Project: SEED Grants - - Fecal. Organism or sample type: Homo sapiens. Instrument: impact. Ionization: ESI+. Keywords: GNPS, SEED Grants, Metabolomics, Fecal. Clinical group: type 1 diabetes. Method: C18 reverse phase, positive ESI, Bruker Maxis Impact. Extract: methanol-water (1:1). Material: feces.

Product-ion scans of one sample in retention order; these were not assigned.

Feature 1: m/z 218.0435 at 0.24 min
+ up to 8% | 185.083 / 162.078 / 149.065 / 137.044 / 121.050 / 104.108
++ 8 to 33% | 202.109 / 160.062 / 136.062 / 119.037
+++ over 33% | 148.062

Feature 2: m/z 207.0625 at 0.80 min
+ up to 8% | 184.969 / 162.055 / 147.063 / 145.085 / 116.055 / 105.036
++ 8 to 33% | 188.070 / 174.985 / 170.061 / 159.093 / 142.066 / 132.082 / 130.066 / 119.069 / 117.057 / 115.054 / 91.054 / 84.960
+++ over 33% | 146.060 / 144.080 / 143.073 / 118.065

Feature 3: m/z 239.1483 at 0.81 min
+ up to 8% | 217.075 / 215.022 / 162.110 / 157.020 / 148.076 / 137.025 / 135.097 / 122.082 / 111.043
++ 8 to 33% | 237.159 / 194.136 / 161.110 / 151.122 / 151.086 / 149.107 / 149.015 / 147.092 / 121.077 / 109.073 / 105.035
+++ over 33% | 193.135 / 179.117

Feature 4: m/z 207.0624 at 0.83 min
+ up to 8% | 184.970 / 178.050 / 156.977 / 145.085 / 131.074
++ 8 to 33% | 188.071 / 174.986 / 170.060 / 159.092 / 147.063 / 142.064 / 132.080 / 130.065 / 119.069 / 117.060 / 115.055 / 91.053 / 84.960
+++ over 33% | 146.060 / 144.080 / 143.073 / 118.065

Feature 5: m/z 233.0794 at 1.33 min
++ 8 to 33% | 163.033 / 158.929 / 149.069 / 146.098 / 98.977 / 84.961 / 84.079
+++ over 33% | 217.096 / 217.075 / 216.941 / 215.024 / 202.076 / 198.926 / 197.017 / 188.072 / 146.062 / 144.081 / 136.079 / 118.067 / 105.038

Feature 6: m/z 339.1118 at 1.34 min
+ up to 8% | 339.113 / 337.178 / 337.050 / 321.178 / 308.903 / 290.900 / 276.967 / 261.157 / 259.963 / 229.036 / 215.021 / 185.049 / 181.083 / 165.068 / 163.077 / 125.062
++ 8 to 33% | 258.960 / 183.099 / 105.032
+++ over 33% | 337.106

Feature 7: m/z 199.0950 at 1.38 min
+ up to 8% | 192.993 / 179.006 / 175.971 / 174.005 / 151.044 / 140.961 / 97.007 / 84.958
++ 8 to 33% | 194.992 / 158.972 / 138.964 / 134.098 / 125.001 / 120.954 / 106.992
+++ over 33% | 176.981 / 174.983 / 156.975

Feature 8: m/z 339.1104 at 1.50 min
+ up to 8% | 337.199 / 303.050 / 276.973 / 257.070 / 249.031 / 233.971 / 199.071 / 183.029 / 181.050 / 162.053 / 149.098 / 139.039 / 95.086
++ 8 to 33% | 258.963 / 163.075 / 105.034
+++ over 33% | 337.107

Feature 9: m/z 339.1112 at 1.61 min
+ up to 8% | 337.198 / 308.909 / 282.030 / 276.980 / 259.966 / 258.961 / 257.071 / 256.050 / 234.124 / 228.057 / 215.016 / 212.105 / 207.150 / 192.103 / 191.086 / 181.051 / 165.092 / 163.078 / 162.059 / 95.061
++ 8 to 33% | 105.035
+++ over 33% | 337.105

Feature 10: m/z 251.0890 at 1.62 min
+ up to 8% | 236.953 / 227.022 / 221.051 / 217.134 / 213.009 / 193.135 / 179.004 / 175.122 / 174.987 / 163.087 / 151.044 / 142.017 / 125.003 / 118.999 / 105.033
++ 8 to 33% | 216.942 / 215.021 / 198.931 / 197.015 / 139.040
+++ over 33% | 234.953

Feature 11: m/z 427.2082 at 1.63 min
++ 8 to 33% | 392.187 / 345.173 / 344.169 / 297.159 / 282.028 / 265.148 / 265.128 / 246.111 / 228.102 / 226.110 / 224.097 / 198.095 / 196.099 / 171.081 / 162.094 / 144.081
+++ over 33% | 391.189 / 343.167 / 264.126 / 225.110 / 223.095 / 120.081

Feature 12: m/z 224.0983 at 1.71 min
+ up to 8% | 219.057 / 202.981 / 199.032 / 197.014 / 176.980 / 170.962 / 163.030 / 158.970 / 151.043 / 139.086 / 123.018 / 121.077 / 119.086 / 84.960
++ 8 to 33% | 164.127 / 156.975 / 138.963 / 122.085
+++ over 33% | 184.970 / 174.985 / 163.124
